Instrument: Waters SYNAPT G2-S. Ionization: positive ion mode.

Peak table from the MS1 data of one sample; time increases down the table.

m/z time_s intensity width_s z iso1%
712.594 835 2.8e2 17 - -
799.226 836 5.0e2 7 - -
377.087 836 4.6e2 10 - -
346.065 836 4.5e2 12 - -
305.037 836 3.9e2 8 - -
528.501 836 3.5e2 11 - -
644.482 836 2.8e2 17 - -
802.230 836 2.6e2 7 - -
727.556 837 4.2e2 8 - -
413.260 837 2.9e2 17 - -
705.116 837 2.7e2 26 - -
689.179 838 4.3e2 12 - -
400.980 838 2.3e2 9 - -
780.135 839 4.2e2 14 - -
403.144 839 3.2e2 16 - -
258.074 839 2.3e2 30 - -
503.093 840 4.2e2 11 - -
785.601 840 3.7e2 30 - -
302.098 840 3.5e2 29 - -
334.133 840 2.9e2 13 - -
730.533 840 2.5e2 16 - -
420.235 840 2.2e2 16 - -
488.502 841 4.3e2 11 - -
330.093 841 3.3e2 35 - -
368.418 841 2.9e2 46 - -
338.157 841 2.5e2 17 - -
344.105 841 2.5e2 18 - -
366.402 842 3.1e2 28 - -
394.433 842 3.1e2 17 - -
232.063 842 2.4e2 13 - -
783.134 842 2.3e2 10 - -
740.622 842 2.3e2 10 - -
324.179 842 2.2e2 5 - -
839.222 843 4.2e2 7 - -
308.179 843 2.2e2 12 - -
764.198 844 5.2e2 7 - -
791.476 844 2.3e2 24 - -
785.611 846 3.6e2 9 - -
789.473 846 3.3e2 13 - -
247.036 846 3.3e2 16 - -
490.048 846 2.8e2 8 - -
818.212 846 2.4e2 9 - -
706.601 847 4.7e2 7 - -
815.584 847 3.7e2 7 - -
708.586 847 2.3e2 21 - -
838.210 848 4.9e2 10 - -
745.553 848 3.0e2 4 - -
577.115 848 2.3e2 29 - -
417.027 849 4.5e2 68 - -
418.236 849 2.5e2 28 - -
489.046 850 4.2e2 22 - -
258.272 850 2.4e2 7 - -
423.468 851 3.6e2 13 - -
282.088 851 2.7e2 41 - -
744.536 852 5.3e2 13 - -
745.579 852 4.5e2 18 - -
687.548 852 2.7e2 37 - -
538.154 853 4.9e2 9 - -
707.588 853 4.1e2 9 - -
800.562 853 3.3e2 15 - -
792.650 854 5.0e2 8 - -
693.598 854 4.4e2 15 - -
326.370 854 4.1e2 17 - -
696.624 854 2.9e2 14 - -
745.589 854 2.3e2 7 - -
667.559 854 2.3e2 6 - -
431.078 855 3.2e2 27 - -
556.431 855 2.7e2 14 - -
413.259 855 2.3e2 10 - -
761.596 855 2.2e2 11 - -
505.091 856 4.1e2 10 - -
778.634 856 4.0e2 18 - -
799.227 856 2.9e2 10 - -
818.710 856 2.6e2 9 - -
286.983 856 2.5e2 23 - -
430.081 858 5.0e2 36 - -
343.009 858 4.9e2 29 - -
400.972 858 4.8e2 10 - -
308.178 858 2.3e2 11 - -
705.521 858 2.3e2 17 - -
322.340 859 4.2e2 31 - -
678.572 859 3.9e2 21 - -
842.613 859 3.2e2 13 - -
754.674 859 3.1e2 19 - -
746.556 859 2.5e2 15 - -
809.721 859 2.5e2 6 - -
223.060 860 3.8e2 29 - -
802.622 860 3.5e2 10 - -
401.977 860 3.4e2 27 - -
814.626 860 3.1e2 12 - -
415.145 860 2.5e2 18 - -
111.090 860 2.4e2 20 - -
615.170 860 2.4e2 19 - -
343.985 861 3.7e2 37 - -
269.974 861 2.9e2 9 - -
848.762 861 2.7e2 8 - -
786.554 861 2.4e2 10 - -
197.077 862 5.0e2 8 - -
787.598 862 4.1e2 26 1 46
788.609 862 4.1e2 15 - -
